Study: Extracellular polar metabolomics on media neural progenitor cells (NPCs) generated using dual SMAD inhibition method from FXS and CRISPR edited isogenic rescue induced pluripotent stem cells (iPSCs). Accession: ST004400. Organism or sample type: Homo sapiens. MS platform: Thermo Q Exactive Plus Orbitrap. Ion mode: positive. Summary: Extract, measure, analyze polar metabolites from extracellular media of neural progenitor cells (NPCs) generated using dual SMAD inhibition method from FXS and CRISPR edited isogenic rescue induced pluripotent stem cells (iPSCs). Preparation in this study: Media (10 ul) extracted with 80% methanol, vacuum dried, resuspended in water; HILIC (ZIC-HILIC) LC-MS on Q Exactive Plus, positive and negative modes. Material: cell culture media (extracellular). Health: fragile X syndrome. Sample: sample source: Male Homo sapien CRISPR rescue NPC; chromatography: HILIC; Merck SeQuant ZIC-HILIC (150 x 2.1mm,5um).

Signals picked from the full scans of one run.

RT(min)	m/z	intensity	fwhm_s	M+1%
0.14	133.076	1.0e6	6	-
0.14	187.144	9.2e5	6	-
0.14	119.060	7.0e5	6	-
0.14	147.091	6.7e5	6	-
0.14	137.107	5.6e5	6	-
0.19	104.071	1.1e6	13	-
0.24	124.087	4.0e6	6	-
0.29	98.072	6.4e5	113	-
0.31	105.102	2.5e6	16	-
0.38	104.071	1.1e6	10	-
0.52	104.071	1.1e6	6	-
0.55	131.118	1.5e6	14	-
0.62	126.055	5.2e6	83	-
0.62	131.118	1.5e6	6	-
0.62	115.087	8.3e5	26	-
0.64	171.113	2.9e6	27	-
0.74	124.087	4.1e6	38	-
0.74	113.108	2.4e6	10	-
0.79	104.071	1.3e6	16	-
0.83	130.159	1.3e7	36	8
0.86	105.102	2.8e6	38	-
0.88	104.071	1.2e6	11	7
1.00	131.118	1.6e6	37	-
1.00	115.087	8.2e5	34	-
1.00	146.081	8.2e5	23	-
1.07	149.071	1.7e6	76	-
1.09	74.097	2.3e6	23	-
1.09	104.071	1.2e6	10	-
1.12	105.102	2.7e6	10	-
1.26	104.107	9.0e6	24	-
1.28	113.107	2.7e6	36	-
1.31	127.123	4.3e6	24	-
1.31	127.087	7.4e5	10	-
1.43	124.087	3.6e6	9	-
1.47	146.081	7.2e5	43	-
1.50	131.118	1.6e6	14	-
1.50	104.071	1.3e6	21	8
1.52	237.196	9.7e5	40	-
1.52	115.087	7.4e5	9	-
1.62	127.123	4.3e6	19	-
1.62	74.097	2.5e6	24	-
1.64	131.118	1.5e6	11	-
1.64	115.087	8.0e5	20	-
1.66	88.076	4.5e6	34	-
1.71	127.087	8.2e5	30	-
1.71	140.118	7.2e5	41	-
1.74	104.107	8.8e6	14	5
1.74	124.087	4.2e6	19	-
1.81	74.097	2.1e6	19	-
1.90	487.268	1.4e6	9	32
1.90	399.250	1.0e6	9	23
1.93	449.312	2.5e7	10	27
1.93	393.286	4.0e6	10	23
1.93	336.228	3.1e6	10	20
1.93	471.294	2.5e6	11	26
1.93	376.259	2.5e6	10	22
1.93	114.092	1.4e6	11	8
1.93	494.370	1.1e6	10	28
2.00	387.180	4.2e6	11	25
2.00	404.206	1.6e6	10	23
2.00	432.238	9.5e5	10	25
2.00	105.070	7.3e5	13	-
2.12	240.180	6.4e5	9	-
2.14	279.093	9.2e6	11	20
2.21	604.353	8.0e5	10	23
2.21	290.269	6.7e5	10	16
2.21	608.385	5.6e5	16	32
2.24	694.421	1.1e6	13	66
2.24	672.408	9.8e5	11	76
2.24	716.434	8.3e5	13	65
2.24	564.359	7.8e5	13	31
2.24	738.447	6.6e5	14	70
2.24	648.379	6.5e5	11	31
2.26	650.395	1.3e6	13	49
2.26	476.306	9.5e5	14	25
2.26	628.382	8.9e5	14	83
2.26	520.332	8.7e5	14	23
2.26	606.369	8.4e5	13	64
2.26	584.356	6.7e5	13	73
2.26	560.327	6.3e5	11	35
2.28	432.280	1.0e6	26	22
2.28	562.343	6.4e5	14	54
2.33	388.253	1.2e6	23	18
2.36	344.227	1.3e6	21	16
2.40	283.175	1.2e6	13	17
2.43	239.148	2.8e6	10	11
2.43	300.201	1.0e6	11	-
2.43	192.159	9.6e5	9	-
2.45	359.120	9.9e5	11	14
2.47	104.107	3.1e6	21	-
2.50	105.102	3.6e6	30	-
2.50	195.122	2.4e6	17	9
2.50	114.087	1.6e6	6	-
2.52	159.113	3.0e6	14	8
2.52	114.087	2.5e6	8	-
2.52	104.071	1.6e6	41	6
2.52	114.098	8.3e5	11	-
2.52	114.130	5.4e5	10	-
2.57	114.091	4.0e8	14	0
2.57	115.095	2.7e7	10	3
